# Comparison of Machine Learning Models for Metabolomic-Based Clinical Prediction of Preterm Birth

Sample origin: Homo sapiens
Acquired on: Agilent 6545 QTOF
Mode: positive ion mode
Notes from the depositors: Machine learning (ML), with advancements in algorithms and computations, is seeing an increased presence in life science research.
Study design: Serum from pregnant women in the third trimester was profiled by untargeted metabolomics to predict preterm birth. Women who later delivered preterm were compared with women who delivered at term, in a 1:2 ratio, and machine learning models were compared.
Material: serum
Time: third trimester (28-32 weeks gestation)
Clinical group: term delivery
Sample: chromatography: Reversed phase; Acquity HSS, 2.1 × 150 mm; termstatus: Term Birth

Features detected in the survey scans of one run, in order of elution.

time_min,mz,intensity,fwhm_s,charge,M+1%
4.67,243.114,9.3e2,3,-,-
4.67,199.028,8.5e2,3,-,-
4.67,120.531,7.5e2,3,-,-
4.68,183.062,5.4e3,3,1,8
4.68,205.044,1.8e3,3,-,-
4.68,284.154,1.2e3,6,-,-
4.68,233.114,1.1e3,3,-,-
4.68,372.257,1.1e3,5,-,-
4.68,622.355,8.6e2,20,-,-
4.69,207.098,5.5e3,4,1,9
4.69,275.124,1.3e3,3,-,-
4.69,279.119,1.3e3,6,-,-
4.69,375.197,9.5e2,5,-,-
4.69,262.089,8.2e2,3,-,-
4.70,719.909,1.4e3,11,-,-
4.70,750.425,7.7e2,16,-,-
4.70,211.057,2.3e3,4,-,-
4.70,728.413,1.6e3,12,2,77
4.70,699.440,9.0e2,9,1,32
4.70,615.346,6.9e2,21,-,-
4.71,267.119,4.0e3,4,1,14
4.71,471.736,1.4e3,3,2,42
4.71,291.080,1.1e3,4,-,-
4.71,261.156,9.9e2,4,-,-
4.71,285.005,8.6e2,3,-,-
4.71,350.224,8.6e2,11,-,-
4.71,959.555,8.2e2,25,-,-
4.71,670.881,7.6e2,14,-,-
4.71,434.156,5.2e3,3,1,17
4.71,163.549,3.6e3,3,2,21
4.71,386.204,3.2e3,3,1,19
4.71,143.036,2.0e3,4,-,-
4.71,789.461,9.2e2,19,-,-
4.71,727.411,7.8e2,18,2,71
4.71,189.053,7.3e2,4,-,-
4.71,805.960,6.9e2,13,2,99
4.72,774.942,1.6e3,10,-,-
4.72,679.886,6.8e2,12,-,-
4.72,167.049,5.3e3,3,1,15
4.72,335.135,3.6e3,3,1,22
4.72,452.736,2.7e3,5,2,51
4.72,783.947,1.6e3,11,1,48
4.72,564.356,9.0e2,3,1,38
4.72,726.414,7.7e2,15,-,-
4.73,130.065,4.7e3,3,-,-
4.73,131.072,2.9e3,3,-,-
4.73,103.054,2.5e3,3,-,-
4.73,168.039,2.3e3,3,-,-
4.73,139.030,9.6e2,3,-,-
4.73,587.335,9.1e2,13,2,62
4.73,132.080,8.9e2,4,-,-
4.73,115.054,8.3e2,3,-,-
4.73,184.052,8.3e2,4,-,-
4.73,775.444,1.6e3,11,2,57
4.73,268.151,7.9e2,3,-,-
4.74,301.161,1.2e3,9,-,-
4.75,624.370,5.3e3,11,1,30
4.75,831.479,1.0e3,15,-,-
4.75,465.229,7.8e2,4,-,-
4.75,608.755,7.1e2,3,-,-
4.75,861.493,7.9e2,13,-,-
4.76,677.397,2.3e3,13,1,45
4.76,784.448,1.2e3,12,1,26
4.76,216.098,1.2e3,3,-,-
4.76,343.135,1.2e3,4,-,-
4.76,592.344,1.0e3,7,1,41
4.76,597.765,8.9e2,3,2,47
4.76,461.218,7.7e2,3,2,72
4.76,160.075,7.5e2,9,-,-
4.76,921.428,7.2e2,3,-,-
4.76,361.147,9.6e2,5,-,-
4.77,735.438,4.1e3,14,-,-
4.77,363.477,1.1e3,3,3,64
4.77,421.202,1.1e3,3,-,-
4.77,544.712,8.3e2,4,2,58
4.77,781.950,6.9e2,14,-,-
4.77,525.739,2.0e3,4,2,49
4.77,427.740,7.2e2,4,2,51
4.78,126.091,1.7e3,3,-,-
4.78,839.480,1.5e3,11,1,40
4.78,554.249,1.0e3,3,2,68
4.78,199.094,9.6e2,4,-,-
4.78,218.115,9.5e2,4,-,-
4.78,251.174,9.1e2,4,-,-
4.78,642.869,7.8e2,12,2,84
4.78,495.276,4.4e3,3,1,22
4.78,830.476,1.7e3,13,2,78
4.78,736.440,1.5e3,18,-,-
4.78,653.333,1.3e3,4,1,29
4.78,131.001,8.0e2,4,-,-
4.78,241.140,7.9e2,3,-,-
4.78,382.485,7.7e2,3,-,-
4.79,255.120,3.9e3,5,-,-
4.79,414.234,1.3e3,21,1,27
4.79,338.161,9.6e2,3,2,37
4.79,838.480,7.4e2,16,-,-
4.79,839.983,1.1e3,11,1,30
4.80,391.192,3.0e3,6,1,18
4.80,345.150,1.8e3,4,-,-
4.80,449.838,9.6e2,3,3,69
